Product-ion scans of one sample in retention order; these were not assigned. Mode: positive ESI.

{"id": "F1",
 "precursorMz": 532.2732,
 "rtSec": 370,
 "ms2": [[197.1180, 29], [198.1210, 4], [210.1278, 5], [211.1335, 100], [212.1373, 16], [440.2801, 10]]}

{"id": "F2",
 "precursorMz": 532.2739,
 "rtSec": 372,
 "ms2": [[196.1098, 6], [197.1180, 38], [198.1218, 5], [210.1280, 9], [211.1339, 100], [212.1377, 13], [440.2793, 13]]}

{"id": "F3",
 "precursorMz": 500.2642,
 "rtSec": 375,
 "ms2": [[146.0603, 10], [197.1199, 10], [198.0905, 5], [211.1336, 18], [212.1087, 4], [213.1129, 100], [214.1167, 17], [256.1316, 6], [288.1592, 13], [500.2663, 4]]}

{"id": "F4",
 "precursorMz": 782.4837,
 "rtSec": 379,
 "ms2": [[196.1123, 7], [197.1181, 100], [198.1221, 15], [199.0982, 4], [211.1305, 5], [469.2472, 7], [470.2542, 22], [471.2611, 10], [779.4904, 6]]}

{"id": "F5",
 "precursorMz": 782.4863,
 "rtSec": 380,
 "ms2": [[183.1041, 10], [189.1126, 4], [197.1176, 100], [198.1234, 13], [211.1336, 12], [469.2398, 6], [470.2552, 19], [471.2590, 5], [491.3342, 4], [779.4916, 4]]}

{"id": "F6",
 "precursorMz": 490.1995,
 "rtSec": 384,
 "ms2": [[216.0578, 7], [217.0631, 100], [218.0662, 15], [219.0601, 22]]}

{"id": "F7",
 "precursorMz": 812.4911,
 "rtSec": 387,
 "ms2": [[183.1026, 11], [195.1011, 5], [197.1185, 66], [198.1212, 14], [210.1238, 6], [211.1347, 100], [212.1383, 19], [319.2383, 5], [500.2608, 7], [501.2616, 5]]}

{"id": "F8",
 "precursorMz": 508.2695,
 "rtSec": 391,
 "ms2": [[220.1130, 4], [235.1332, 87], [236.1397, 51], [237.1445, 8], [268.1307, 4], [508.2696, 100]]}

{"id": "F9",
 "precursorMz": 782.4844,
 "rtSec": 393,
 "ms2": [[196.1104, 8], [197.1180, 100], [198.1217, 17], [469.2453, 7], [470.2537, 23], [471.2574, 8], [746.4648, 5]]}

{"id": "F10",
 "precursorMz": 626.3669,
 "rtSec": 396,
 "ms2": [[286.0690, 14], [292.2982, 62], [293.3067, 10], [310.3111, 14], [390.2764, 13], [534.3228, 20], [541.0110, 13], [559.0137, 8], [623.0322, 100], [624.0331, 35]]}

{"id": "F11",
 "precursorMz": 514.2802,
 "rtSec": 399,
 "ms2": [[197.1199, 11], [211.1343, 7], [212.1048, 26], [213.1112, 5], [225.1126, 5], [226.1211, 12], [227.1288, 100], [228.1332, 11], [288.1624, 10], [514.2795, 20]]}

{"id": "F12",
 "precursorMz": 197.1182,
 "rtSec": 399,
 "ms2": [[154.0756, 27], [155.0830, 67], [156.0880, 9], [166.0751, 15], [167.0851, 8], [181.0885, 33], [182.0948, 64], [183.0980, 8], [195.1013, 10], [197.1179, 100]]}

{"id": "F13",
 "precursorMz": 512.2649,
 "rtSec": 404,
 "ms2": [[183.1027, 5], [184.0858, 38], [185.0914, 5], [197.1198, 5], [210.0882, 5], [211.0972, 83], [212.0986, 9], [224.1065, 7], [225.1132, 100], [226.1161, 16]]}

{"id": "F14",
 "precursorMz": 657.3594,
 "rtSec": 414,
 "ms2": [[98.9858, 64], [109.0294, 31], [155.0089, 26], [173.0235, 30], [207.0056, 100], [225.0169, 27], [243.0263, 45], [245.0417, 25], [281.0400, 53], [317.0645, 33]]}

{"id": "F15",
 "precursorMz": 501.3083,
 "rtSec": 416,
 "ms2": [[196.1116, 5], [197.1177, 68], [198.1218, 8], [210.1275, 5], [211.1334, 100], [212.1378, 14], [501.3060, 25]]}

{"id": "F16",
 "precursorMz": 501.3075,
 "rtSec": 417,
 "ms2": [[196.1114, 5], [197.1180, 78], [198.1213, 11], [210.1277, 6], [211.1338, 100], [212.1375, 15], [501.3072, 21]]}

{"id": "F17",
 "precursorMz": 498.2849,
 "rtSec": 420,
 "ms2": [[196.1106, 8], [197.1182, 100], [198.1214, 17], [211.1333, 7], [225.1491, 10]]}

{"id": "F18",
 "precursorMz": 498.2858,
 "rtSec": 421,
 "ms2": [[197.1179, 53], [198.1233, 7], [211.1332, 100], [212.1371, 15], [498.2854, 24]]}

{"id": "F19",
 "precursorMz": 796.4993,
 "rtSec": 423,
 "ms2": [[183.1023, 15], [197.1177, 100], [198.1197, 12], [211.1327, 14], [357.2266, 6], [468.2465, 6], [470.2542, 19], [498.2888, 25], [499.2833, 11], [538.5166, 6]]}

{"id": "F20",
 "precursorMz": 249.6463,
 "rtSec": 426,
 "ms2": [[146.0595, 5], [182.0954, 4], [196.1120, 11], [197.1179, 100], [198.1212, 17], [211.1345, 10]]}

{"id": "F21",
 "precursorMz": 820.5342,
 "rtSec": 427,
 "ms2": [[210.1285, 8], [211.1333, 60], [212.1390, 10], [497.2811, 5], [498.2848, 60], [499.2944, 24], [519.2593, 9], [520.2673, 100], [521.2693, 33], [522.2747, 6]]}

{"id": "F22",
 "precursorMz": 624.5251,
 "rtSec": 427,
 "ms2": [[477.9885, 5], [540.0056, 13], [558.0173, 5], [622.0281, 100]]}

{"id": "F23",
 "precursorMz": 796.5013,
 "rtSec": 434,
 "ms2": [[196.1108, 6], [197.1178, 100], [198.1208, 14], [211.1330, 5], [470.2554, 15], [471.2525, 6]]}

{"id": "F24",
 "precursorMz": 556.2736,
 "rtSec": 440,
 "ms2": [[196.1113, 5], [197.1175, 100], [198.1221, 15], [210.1259, 6], [211.1336, 86], [212.1357, 15], [484.2683, 7]]}

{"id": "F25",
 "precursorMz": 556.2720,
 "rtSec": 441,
 "ms2": [[168.0874, 6], [177.1328, 5], [183.1010, 5], [197.1178, 100], [198.1225, 17], [210.1275, 11], [211.1329, 75], [212.1368, 21], [333.2330, 5], [485.2688, 5]]}

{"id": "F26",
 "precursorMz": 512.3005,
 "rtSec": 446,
 "ms2": [[197.1179, 33], [198.1216, 5], [210.1273, 6], [211.1338, 100], [212.1366, 15], [512.3011, 21]]}

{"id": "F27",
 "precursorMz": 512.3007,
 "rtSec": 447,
 "ms2": [[184.0750, 5], [197.1171, 34], [198.1198, 6], [210.1283, 9], [211.1338, 100], [212.1374, 17], [239.1656, 5], [512.3003, 20]]}

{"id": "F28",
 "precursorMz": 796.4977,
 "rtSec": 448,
 "ms2": [[210.1269, 5], [211.1341, 100], [212.1368, 13], [484.2705, 19], [485.2720, 7]]}

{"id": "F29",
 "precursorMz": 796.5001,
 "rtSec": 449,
 "ms2": [[210.1274, 9], [211.1332, 100], [212.1365, 11], [484.2704, 17], [485.2719, 6]]}

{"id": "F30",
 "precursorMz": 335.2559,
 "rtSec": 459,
 "ms2": [[91.0577, 6], [119.0860, 6], [146.0615, 6], [156.0932, 5], [176.9852, 6], [183.1003, 16], [197.1191, 100], [198.1211, 18], [211.1345, 6], [288.1538, 5]]}

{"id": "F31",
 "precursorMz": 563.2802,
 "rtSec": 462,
 "ms2": [[197.1174, 6], [210.1287, 7], [211.1332, 100], [212.1372, 17], [484.2681, 13]]}

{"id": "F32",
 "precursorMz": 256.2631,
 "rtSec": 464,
 "ms2": [[95.0835, 11], [97.0643, 8], [107.0842, 10], [109.0981, 7], [111.0769, 7], [116.1044, 7], [125.0996, 8], [173.2014, 8], [246.9014, 12], [256.2617, 100]]}

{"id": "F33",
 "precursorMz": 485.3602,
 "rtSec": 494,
 "ms2": [[175.0047, 1], [187.0367, 9], [197.1169, 16], [198.1214, 3], [211.1360, 3], [371.1825, 1], [467.3113, 2], [483.3091, 3], [483.3740, 2], [485.3589, 100]]}

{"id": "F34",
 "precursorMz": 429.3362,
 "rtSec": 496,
 "ms2": [[120.0808, 100], [121.0833, 6], [121.0987, 6], [133.1029, 10], [149.1319, 5], [159.1189, 5], [166.0861, 24], [177.0918, 5], [191.1059, 15], [215.1800, 6]]}

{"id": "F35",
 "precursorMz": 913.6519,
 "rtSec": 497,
 "ms2": [[132.9886, 5], [169.1090, 5], [185.1128, 5], [211.1362, 6], [212.1389, 5], [468.3229, 100], [469.3283, 22], [485.3612, 8], [594.2171, 5], [913.6530, 18]]}

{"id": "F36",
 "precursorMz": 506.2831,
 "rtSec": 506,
 "ms2": [[197.1186, 37], [198.1248, 7], [210.1272, 15], [211.1340, 100], [212.1368, 21], [496.2723, 13], [497.2704, 5]]}

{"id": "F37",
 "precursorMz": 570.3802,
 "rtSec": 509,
 "ms2": [[197.1182, 52], [198.1231, 6], [210.1276, 6], [211.1345, 100], [212.1360, 11], [570.3814, 35]]}

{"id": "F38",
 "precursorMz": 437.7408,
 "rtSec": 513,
 "ms2": [[95.0890, 7], [121.1034, 10], [207.1081, 11], [210.1305, 24], [211.1335, 100], [212.1349, 14], [235.0979, 75], [236.1021, 12], [248.9164, 6], [264.2674, 8]]}

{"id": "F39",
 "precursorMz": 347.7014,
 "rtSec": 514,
 "ms2": [[196.1107, 9], [197.1178, 100], [198.1219, 16], [210.1247, 5], [211.1336, 47], [212.1385, 13]]}

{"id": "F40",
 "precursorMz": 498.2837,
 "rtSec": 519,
 "ms2": [[181.9813, 7], [197.1193, 27], [210.1264, 8], [211.1343, 100], [212.1337, 16], [217.1488, 7], [225.1197, 7], [225.1670, 7], [300.2299, 28], [301.2330, 18]]}

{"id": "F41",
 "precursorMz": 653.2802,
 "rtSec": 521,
 "ms2": [[147.1141, 14], [197.0032, 11], [329.0961, 23], [352.9999, 28], [409.0639, 36], [541.1545, 72], [542.1572, 19], [597.2165, 100], [598.2239, 24], [653.2809, 50]]}

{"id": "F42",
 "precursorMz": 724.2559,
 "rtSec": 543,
 "ms2": [[667.1975, 5], [683.2327, 100], [684.2343, 34], [685.2329, 48], [686.2324, 11]]}

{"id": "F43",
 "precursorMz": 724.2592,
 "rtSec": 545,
 "ms2": [[667.2038, 7], [683.2309, 100], [684.2365, 42], [685.2304, 51], [686.2327, 12]]}

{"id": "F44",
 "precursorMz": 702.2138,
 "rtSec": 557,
 "ms2": [[223.0642, 39], [225.0427, 34], [285.0100, 32], [299.0609, 59], [355.0695, 100], [356.0680, 28], [357.0684, 18], [359.0288, 52], [371.1008, 29], [429.0886, 29]]}

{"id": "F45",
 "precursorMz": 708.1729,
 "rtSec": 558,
 "ms2": [[184.0730, 16], [227.0421, 14], [286.0112, 8], [299.0623, 19], [355.0736, 15], [356.0737, 11], [357.0678, 12], [358.0768, 11], [361.0214, 10], [708.1717, 100]]}

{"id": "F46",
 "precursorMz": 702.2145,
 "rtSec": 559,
 "ms2": [[223.0632, 65], [225.0454, 26], [281.0513, 29], [299.0591, 55], [300.0609, 36], [303.0190, 25], [341.0164, 31], [355.0685, 100], [359.0282, 69], [371.1017, 29]]}

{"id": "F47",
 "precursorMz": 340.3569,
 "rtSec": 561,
 "ms2": [[88.0776, 16], [102.0898, 4], [147.0922, 5], [164.1094, 6], [171.9576, 6], [205.0746, 5], [256.2747, 4], [299.1699, 4], [323.1564, 5], [340.3546, 100]]}

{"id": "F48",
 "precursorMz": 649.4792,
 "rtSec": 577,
 "ms2": [[386.1956, 7], [407.2580, 11], [421.2651, 18], [498.4506, 7], [544.4201, 7], [562.4390, 12], [562.4858, 6], [563.4479, 7], [632.4813, 8], [649.4767, 100]]}

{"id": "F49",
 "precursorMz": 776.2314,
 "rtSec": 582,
 "ms2": [[223.0632, 34], [225.0457, 22], [285.0096, 24], [299.0628, 47], [355.0690, 100], [356.0683, 32], [359.0280, 40], [371.1023, 23], [373.0797, 19], [429.0862, 25]]}

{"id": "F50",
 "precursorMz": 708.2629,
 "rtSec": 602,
 "ms2": [[433.1156, 5], [651.2109, 6], [667.2349, 100], [668.2404, 36], [668.7330, 5], [669.2355, 48], [670.2324, 11], [685.2468, 9]]}

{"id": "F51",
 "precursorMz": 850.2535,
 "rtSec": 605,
 "ms2": [[223.0638, 23], [285.0105, 16], [299.0616, 44], [355.0715, 100], [356.0693, 40], [359.0267, 47], [371.1033, 37], [372.1027, 13], [373.0819, 18], [429.0889, 21]]}

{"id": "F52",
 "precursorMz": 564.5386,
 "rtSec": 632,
 "ms2": [[107.0867, 5], [252.2712, 8], [264.2683, 100], [265.2733, 30], [282.2777, 28], [283.2809, 8]]}

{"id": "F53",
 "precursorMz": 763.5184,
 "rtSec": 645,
 "ms2": [[101.0726, 100], [102.0735, 10], [132.9877, 8], [176.0676, 11], [177.0552, 9], [190.1378, 8], [198.8717, 7], [254.8282, 14], [256.8207, 7], [481.0043, 9]]}

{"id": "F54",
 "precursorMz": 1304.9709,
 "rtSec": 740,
 "ms2": [[683.9517, 21], [684.9569, 5], [685.9425, 5], [701.9609, 100], [702.9667, 12], [703.9589, 45], [704.9515, 5], [711.9578, 7], [713.9542, 5], [1304.9790, 17]]}

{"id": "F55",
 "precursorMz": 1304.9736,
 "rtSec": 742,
 "ms2": [[683.9496, 15], [685.9503, 6], [701.9615, 100], [702.9598, 12], [703.9602, 36], [711.9559, 10], [713.9619, 4], [1304.9722, 18]]}

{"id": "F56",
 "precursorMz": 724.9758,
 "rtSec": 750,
 "ms2": [[582.0193, 9], [602.0202, 16], [681.9467, 16], [683.9515, 33], [685.9517, 6], [701.9620, 100], [702.9687, 13], [703.9631, 42], [704.9543, 8], [711.9564, 12]]}

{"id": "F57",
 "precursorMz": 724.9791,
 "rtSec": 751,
 "ms2": [[582.0197, 14], [602.0277, 12], [663.9518, 7], [681.9623, 11], [683.9515, 22], [685.9608, 9], [701.9593, 100], [702.9629, 14], [703.9561, 37], [711.9537, 17]]}

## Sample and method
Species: Mus musculus
MS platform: impact
Extract: methanol-water (1:1)
Method: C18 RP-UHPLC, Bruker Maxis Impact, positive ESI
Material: caecum tissue
Health: healthy
Dataset: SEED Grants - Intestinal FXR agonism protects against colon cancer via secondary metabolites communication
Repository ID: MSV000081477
